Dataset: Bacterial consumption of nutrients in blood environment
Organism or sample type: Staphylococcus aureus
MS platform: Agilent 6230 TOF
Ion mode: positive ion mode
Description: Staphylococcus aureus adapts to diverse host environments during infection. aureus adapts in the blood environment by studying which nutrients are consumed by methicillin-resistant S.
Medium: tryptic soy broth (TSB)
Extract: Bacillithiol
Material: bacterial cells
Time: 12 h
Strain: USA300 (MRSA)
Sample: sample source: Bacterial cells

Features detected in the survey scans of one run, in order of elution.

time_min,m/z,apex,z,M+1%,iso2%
1.69,234.103,3.2e4,-,-,-
1.69,75.078,3.1e4,-,-,-
1.69,130.089,2.5e4,-,-,-
1.69,718.525,2.2e4,-,-,-
1.69,245.084,2.0e4,-,-,-
1.69,723.496,1.6e4,-,-,-
1.69,128.073,1.1e4,-,-,-
1.69,644.389,1.1e4,-,-,-
1.69,129.060,1.1e4,-,-,-
1.69,170.156,1.1e4,-,-,-
1.69,179.164,9.5e3,-,-,-
1.69,581.304,8.6e3,-,-,-
1.69,660.316,8.0e3,-,-,-
1.69,719.357,7.6e3,-,-,-
1.69,641.377,7.4e3,-,-,-
1.69,217.194,6.6e3,-,-,-
1.70,554.213,2.6e4,-,-,-
1.70,163.130,2.2e4,-,-,-
1.70,833.395,1.4e4,-,-,-
1.70,199.090,1.1e4,-,-,-
1.70,161.129,1.1e4,-,-,-
1.70,173.136,1.1e4,-,-,-
1.70,1129.494,7.6e3,-,-,-
1.70,259.189,7.3e3,-,-,-
1.70,313.239,7.3e3,-,-,-
1.70,305.247,6.7e3,-,-,-
1.70,466.322,6.3e3,-,-,-
1.72,155.120,4.1e4,-,-,-
1.72,75.097,3.2e4,-,-,-
1.72,144.135,1.7e4,-,-,-
1.72,399.242,1.4e4,-,-,-
1.72,464.355,1.2e4,-,-,-
1.72,310.199,1.0e4,-,-,-
1.72,151.130,9.7e3,-,-,-
1.74,115.090,3.4e4,-,-,-
1.74,157.100,3.3e4,-,-,-
1.74,387.195,3.1e4,-,-,-
1.74,76.041,2.0e4,-,-,-
1.74,601.231,1.9e4,-,-,-
1.74,246.141,8.4e3,-,-,-
1.74,371.232,8.1e3,-,-,-
1.74,551.105,7.2e3,-,-,-
1.75,245.141,3.7e4,-,-,-
1.75,517.253,2.2e4,-,-,-
1.75,439.111,1.9e4,-,-,-
1.75,704.516,1.2e4,-,-,-
1.75,425.173,1.1e4,-,-,-
1.75,789.370,1.1e4,-,-,-
1.75,552.350,1.0e4,-,-,-
1.75,460.298,9.1e3,-,-,-
1.75,557.286,8.7e3,-,-,-
1.75,461.091,7.5e3,-,-,-
1.75,467.222,6.5e3,-,-,-
1.75,575.409,6.3e3,-,-,-
1.77,377.244,3.4e4,-,-,-
1.77,544.231,1.5e4,-,-,-
1.77,705.272,1.1e4,-,-,-
1.77,244.142,1.0e4,-,-,-
1.77,709.483,9.7e3,-,-,-
1.77,64.075,8.5e3,-,-,-
1.77,459.180,7.7e3,-,-,-
1.77,191.159,7.6e3,-,-,-
1.79,151.045,3.6e4,-,-,-
1.79,645.265,2.2e4,-,-,-
1.79,299.130,1.4e4,-,-,-
1.79,308.131,1.4e4,-,-,-
1.79,588.459,1.0e4,-,-,-
1.79,518.351,9.0e3,-,-,-
1.79,767.516,8.3e3,-,-,-
1.79,615.264,7.5e3,-,-,-
1.79,292.193,7.2e3,-,-,-
1.80,585.273,2.6e4,1,38,-
1.80,560.215,1.6e4,-,-,-
1.80,792.606,1.4e4,1,60,-
1.80,290.144,1.1e4,-,-,-
1.80,762.560,9.6e3,-,-,-
1.80,392.166,7.0e3,-,-,-
1.82,175.078,2.9e4,-,-,-
1.82,257.122,2.8e4,-,-,-
1.82,226.076,2.8e4,-,-,-
1.82,320.142,1.7e4,-,-,-
1.82,72.044,1.5e4,-,-,-
1.82,492.309,1.3e4,-,-,-
1.82,964.468,1.2e4,-,-,-
1.82,107.096,1.1e4,-,-,-
1.82,395.168,1.1e4,-,-,-
1.82,340.156,1.1e4,-,-,-
1.82,197.057,9.8e3,-,-,-
1.82,661.253,9.6e3,-,-,-
1.82,424.369,7.9e3,-,-,-
1.82,78.055,7.8e3,-,-,-
1.84,312.124,4.3e4,1,20,-
1.84,171.052,3.1e4,-,-,-
1.84,199.077,2.3e4,-,-,-
1.84,321.137,9.7e3,-,-,-
1.84,479.288,9.4e3,-,-,-
1.84,272.165,9.3e3,-,-,-
1.84,339.128,8.0e3,-,-,-
1.84,284.122,7.7e3,-,-,-
1.84,483.250,7.5e3,-,-,-
1.84,344.137,6.7e3,-,-,-
1.84,451.219,6.2e3,-,-,-
1.85,453.156,3.0e4,-,-,-
1.85,478.295,2.1e4,-,-,-
1.85,423.106,1.4e4,-,-,-
1.85,337.153,1.3e4,-,-,-
1.85,260.135,1.3e4,-,-,-
1.85,144.137,1.2e4,-,-,-
1.85,589.234,8.4e3,-,-,-
1.85,386.158,7.3e3,-,-,-
1.85,348.140,6.6e3,-,-,-
1.85,776.351,6.5e3,-,-,-
1.85,798.335,6.5e3,-,-,-
1.85,496.304,6.2e3,-,-,-
1.85,528.415,5.6e3,-,-,-
1.87,370.122,1.7e4,-,-,-
1.87,281.154,1.7e4,-,-,-
1.87,309.125,1.6e4,-,-,-
1.87,228.139,1.3e4,-,-,-
1.87,251.036,1.1e4,-,-,-
1.87,149.116,7.4e3,-,-,-
1.87,156.103,7.3e3,-,-,-
1.87,240.113,6.7e3,-,-,-
1.87,614.490,6.6e3,-,-,-
1.87,625.347,6.4e3,-,-,-
1.89,269.113,4.3e4,-,-,-
1.89,160.099,4.1e4,-,-,-
1.89,311.129,4.0e4,-,-,-
1.89,717.471,3.9e4,1,39,-
1.89,328.143,3.2e4,-,-,-
1.89,401.126,1.3e4,-,-,-
1.89,446.088,1.1e4,-,-,-
1.89,596.374,9.6e3,-,-,-
1.89,302.124,9.0e3,-,-,-
1.89,167.128,8.2e3,-,-,-
1.89,84.045,7.4e3,-,-,-
1.89,695.486,7.0e3,-,-,-
1.89,703.456,7.0e3,-,-,-
1.89,287.114,6.2e3,-,-,-
1.90,214.055,1.3e4,-,-,-
1.90,251.074,1.1e4,-,-,-
1.90,286.099,9.2e3,-,-,-
1.90,537.382,9.1e3,-,-,-
1.90,469.197,8.1e3,-,-,-
1.90,302.176,7.5e3,-,-,-
1.90,412.169,6.6e3,-,-,-
1.90,468.397,6.1e3,-,-,-
1.90,230.127,6.1e3,-,-,-
1.90,431.230,6.1e3,-,-,-
1.90,508.234,6.0e3,-,-,-
1.90,748.545,5.9e3,-,-,-
1.92,143.083,3.7e4,-,-,-
1.92,201.125,2.6e4,-,-,-
1.92,155.013,2.0e4,-,-,-
1.92,213.059,1.9e4,-,-,-
1.92,201.090,1.7e4,-,-,-
1.92,712.514,1.3e4,1,45,-
1.92,310.142,1.1e4,-,-,-
1.92,509.462,8.0e3,-,-,-
1.92,436.228,6.9e3,-,-,-
1.92,297.294,6.8e3,-,-,-
1.92,454.213,6.4e3,-,-,-
1.92,669.370,6.2e3,-,-,-
1.92,406.259,5.9e3,-,-,-
1.94,252.105,2.2e4,-,-,-
1.94,215.108,1.9e4,-,-,-
1.94,246.099,1.5e4,-,-,-
1.94,232.126,1.2e4,-,-,-
1.94,289.165,1.2e4,-,-,-
1.94,262.138,1.1e4,-,-,-
1.94,245.134,8.0e3,-,-,-
1.94,363.089,7.6e3,-,-,-
1.94,209.158,7.6e3,-,-,-
1.94,478.212,6.8e3,-,-,-
1.94,358.222,6.0e3,-,-,-
1.94,519.355,5.5e3,-,-,-
1.95,129.103,5.0e4,-,-,-
1.95,523.478,4.5e4,1,37,-
1.95,231.126,3.2e4,-,-,-
1.95,199.183,2.8e4,-,-,-
1.95,265.157,2.4e4,-,-,-
1.95,385.150,1.5e4,-,-,-
1.95,266.159,1.5e4,-,-,-
1.95,399.123,1.5e4,-,-,-
1.95,571.230,1.3e4,-,-,-
1.95,280.171,1.2e4,-,-,-
1.95,296.147,1.1e4,-,-,-
1.95,149.122,1.1e4,-,-,-
1.95,390.110,1.1e4,-,-,-
1.95,253.121,8.7e3,-,-,-
1.95,310.200,8.4e3,-,-,-
1.95,217.196,7.0e3,-,-,-
1.95,467.231,5.6e3,-,-,-
1.97,133.119,3.4e4,-,-,-
1.97,368.127,2.9e4,1,22,-
1.97,377.243,2.5e4,-,-,-
1.97,103.088,1.5e4,-,-,-
1.97,161.133,1.0e4,-,-,-
1.97,55.053,8.1e3,-,-,-
1.97,226.181,7.2e3,-,-,-
